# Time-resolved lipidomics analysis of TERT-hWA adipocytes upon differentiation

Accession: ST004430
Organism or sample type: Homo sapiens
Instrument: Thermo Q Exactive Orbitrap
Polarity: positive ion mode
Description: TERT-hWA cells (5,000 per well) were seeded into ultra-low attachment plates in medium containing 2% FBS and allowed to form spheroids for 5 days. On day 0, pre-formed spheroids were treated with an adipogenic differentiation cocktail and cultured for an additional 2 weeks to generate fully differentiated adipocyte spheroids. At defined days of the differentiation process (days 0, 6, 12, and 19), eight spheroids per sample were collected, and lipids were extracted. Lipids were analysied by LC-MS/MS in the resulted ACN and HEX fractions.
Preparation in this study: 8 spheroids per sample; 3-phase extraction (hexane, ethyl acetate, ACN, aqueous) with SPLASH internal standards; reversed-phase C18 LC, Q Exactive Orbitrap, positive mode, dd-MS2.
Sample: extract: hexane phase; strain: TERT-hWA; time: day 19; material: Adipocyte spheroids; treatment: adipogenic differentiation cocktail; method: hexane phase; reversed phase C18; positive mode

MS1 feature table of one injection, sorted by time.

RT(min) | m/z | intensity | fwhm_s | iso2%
28.29 | 278.1317 | 6.4e4 | 673 | -
28.29 | 317.3054 | 6.3e4 | 619 | -
28.29 | 407.8464 | 5.2e4 | 98 | -
28.29 | 371.8851 | 4.1e4 | 34 | -
28.33 | 321.2407 | 7.2e4 | 506 | -
28.33 | 257.0999 | 7.1e4 | 587 | -
28.33 | 281.1364 | 5.7e4 | 471 | -
28.33 | 378.2128 | 5.6e4 | 286 | -
28.33 | 283.1755 | 5.6e4 | 156 | -
28.33 | 365.3460 | 5.0e4 | 32 | -
28.33 | 287.1474 | 4.7e4 | 37 | -
28.33 | 317.1363 | 4.5e4 | 24 | -
28.33 | 259.2054 | 4.3e4 | 21 | -
28.37 | 328.0817 | 2.0e5 | 665 | -
28.37 | 310.2228 | 1.3e5 | 1250 | -
28.37 | 334.1863 | 6.9e4 | 460 | -
28.37 | 289.1777 | 6.5e4 | 360 | -
28.37 | 310.2004 | 4.8e4 | 48 | -
28.37 | 470.3336 | 4.7e4 | 37 | -
28.42 | 450.3584 | 1.2e5 | 654 | -
28.42 | 488.3955 | 5.6e4 | 148 | -
28.42 | 761.2211 | 5.3e4 | 143 | -
28.42 | 585.3764 | 5.2e4 | 117 | -
28.42 | 291.1943 | 4.6e4 | 58 | -
28.42 | 364.2338 | 4.0e4 | 34 | -
28.46 | 271.1900 | 4.7e4 | 32 | -
28.51 | 441.7885 | 9.2e4 | 355 | -
28.51 | 520.4375 | 5.9e4 | 95 | -
28.51 | 585.4769 | 4.7e4 | 53 | -
28.51 | 266.1966 | 4.4e4 | 34 | -
28.55 | 273.1849 | 2.5e5 | 710 | -
28.55 | 291.8717 | 7.1e4 | 403 | -
28.55 | 414.1836 | 5.2e4 | 167 | -
28.55 | 399.3474 | 4.7e4 | 32 | -
28.55 | 430.3900 | 4.3e4 | 40 | -
28.55 | 338.3419 | 4.2e4 | 45 | -
28.59 | 276.2174 | 5.6e4 | 399 | -
28.59 | 377.2690 | 4.8e4 | 64 | -
28.59 | 483.8659 | 4.8e4 | 95 | -
28.64 | 299.2583 | 7.2e4 | 791 | -
28.64 | 326.3420 | 6.2e4 | 111 | -
28.64 | 311.2947 | 5.5e4 | 85 | -
28.64 | 402.3582 | 5.2e4 | 111 | -
28.64 | 341.0939 | 4.9e4 | 40 | -
28.68 | 325.2925 | 5.5e4 | 117 | -
28.68 | 257.1750 | 5.3e4 | 212 | -
28.68 | 356.3891 | 5.0e4 | 66 | -
28.73 | 281.1653 | 1.1e5 | 643 | -
28.73 | 448.3510 | 8.3e4 | 511 | -
28.77 | 616.8161 | 4.6e4 | 19 | -
28.82 | 411.1726 | 1.1e5 | 729 | -
28.82 | 331.2234 | 8.5e4 | 724 | -
28.82 | 257.2115 | 4.6e4 | 69 | -
28.82 | 386.2822 | 4.5e4 | 34 | -
28.86 | 701.2559 | 4.2e4 | 19 | -
28.86 | 355.2892 | 4.1e4 | 24 | -
28.90 | 465.3777 | 6.2e4 | 175 | -
28.90 | 379.2530 | 4.9e4 | 69 | -
28.90 | 309.1313 | 4.8e4 | 95 | -
28.90 | 432.2813 | 4.7e4 | 77 | -
28.90 | 583.3785 | 4.0e4 | 34 | -
28.95 | 267.2320 | 6.3e4 | 549 | -
28.95 | 415.8779 | 5.8e4 | 127 | -
28.95 | 822.7541 | 4.7e4 | 24 | -
28.99 | 470.2464 | 8.7e4 | 694 | -
28.99 | 260.1496 | 6.6e4 | 132 | -
28.99 | 520.4375 | 5.1e4 | 85 | -
28.99 | 736.5436 | 4.0e4 | 26 | -
29.04 | 265.2166 | 1.5e5 | 721 | -
29.04 | 338.2323 | 9.2e4 | 600 | -
29.04 | 388.2547 | 7.5e4 | 667 | -
29.04 | 363.2313 | 5.5e4 | 21 | -
29.04 | 368.2647 | 5.4e4 | 233 | -
29.04 | 343.1732 | 4.3e4 | 24 | -
29.08 | 468.8723 | 4.8e4 | 16 | -
29.08 | 371.8849 | 4.4e4 | 29 | -
29.08 | 317.1944 | 4.1e4 | 45 | -
29.12 | 750.5594 | 1.1e5 | 783 | -
29.12 | 400.2976 | 8.2e4 | 729 | -
29.12 | 283.1156 | 6.0e4 | 402 | -
29.12 | 577.5393 | 5.4e4 | 16 | -
29.12 | 272.2225 | 5.2e4 | 66 | -
29.12 | 371.1013 | 4.7e4 | 21 | -
29.12 | 364.2335 | 4.6e4 | 19 | -
29.12 | 369.1890 | 4.4e4 | 58 | -
29.17 | 261.2428 | 1.1e5 | 708 | -
29.17 | 330.1701 | 5.5e4 | 162 | -
29.17 | 267.2687 | 5.0e4 | 21 | -
29.17 | 832.2419 | 4.7e4 | 32 | -
29.17 | 408.3324 | 4.0e4 | 24 | -
29.21 | 362.7594 | 7.6e4 | 273 | -
29.21 | 274.1886 | 5.2e4 | 77 | -
29.21 | 761.2221 | 4.5e4 | 29 | -
29.21 | 353.2668 | 3.8e4 | 21 | -
29.26 | 275.2585 | 2.0e5 | 732 | -
29.26 | 368.2921 | 6.7e4 | 418 | -
29.26 | 352.2339 | 5.7e4 | 191 | -
29.26 | 385.1836 | 4.9e4 | 40 | -
29.26 | 497.8312 | 4.9e4 | 21 | -
29.26 | 464.2929 | 4.6e4 | 56 | -
